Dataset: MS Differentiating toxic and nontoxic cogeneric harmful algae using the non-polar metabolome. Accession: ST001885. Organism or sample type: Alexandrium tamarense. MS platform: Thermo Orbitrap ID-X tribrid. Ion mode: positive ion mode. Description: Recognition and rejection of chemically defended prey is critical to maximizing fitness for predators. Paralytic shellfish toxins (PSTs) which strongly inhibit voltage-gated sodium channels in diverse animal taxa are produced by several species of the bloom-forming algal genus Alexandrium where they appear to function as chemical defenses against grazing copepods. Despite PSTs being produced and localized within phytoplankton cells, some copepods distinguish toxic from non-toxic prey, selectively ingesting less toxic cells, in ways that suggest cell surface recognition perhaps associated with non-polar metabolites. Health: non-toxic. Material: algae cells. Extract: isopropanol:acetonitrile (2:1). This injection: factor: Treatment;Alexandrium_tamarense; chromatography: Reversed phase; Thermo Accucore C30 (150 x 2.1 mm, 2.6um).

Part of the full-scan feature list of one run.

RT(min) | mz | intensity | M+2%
6.91 | 928.739 | 1.1e6 | -
6.91 | 942.754 | 6.3e5 | -
6.91 | 853.574 | 4.6e5 | -
6.91 | 953.763 | 4.3e5 | -
6.91 | 966.812 | 4.0e5 | -
6.92 | 863.616 | 7.6e5 | -
6.92 | 864.619 | 6.8e5 | -
6.92 | 808.645 | 6.6e5 | -
6.92 | 874.691 | 5.5e5 | -
6.92 | 890.687 | 5.3e5 | -
6.92 | 1167.868 | 5.2e5 | -
6.92 | 553.440 | 4.2e5 | -
6.92 | 1166.865 | 4.1e5 | -
6.92 | 954.718 | 3.5e5 | -
6.92 | 1011.783 | 3.4e5 | -
6.92 | 914.781 | 3.1e5 | -
6.93 | 1002.812 | 1.1e6 | 49
6.93 | 279.159 | 7.5e5 | -
6.93 | 1016.828 | 6.3e5 | -
6.93 | 338.342 | 5.2e5 | -
6.93 | 989.721 | 4.9e5 | 33
6.93 | 960.765 | 4.5e5 | 61
6.94 | 371.316 | 1.5e6 | -
6.94 | 938.693 | 7.4e5 | -
6.94 | 413.266 | 7.4e5 | -
6.94 | 920.312 | 3.2e5 | -
6.94 | 744.593 | 1.2e6 | -
6.94 | 834.718 | 1.1e6 | -
6.94 | 915.647 | 1.1e6 | 24
6.94 | 780.629 | 8.7e5 | -
6.94 | 1178.917 | 8.5e5 | 25
6.94 | 1192.881 | 7.4e5 | 38
6.94 | 900.729 | 5.2e5 | -
6.94 | 839.674 | 4.4e5 | -
6.95 | 553.441 | 9.2e5 | -
6.95 | 980.770 | 6.1e5 | -
6.96 | 965.663 | 2.3e6 | -
6.96 | 898.692 | 1.5e6 | -
6.96 | 872.677 | 1.3e6 | -
6.96 | 860.734 | 6.2e5 | -
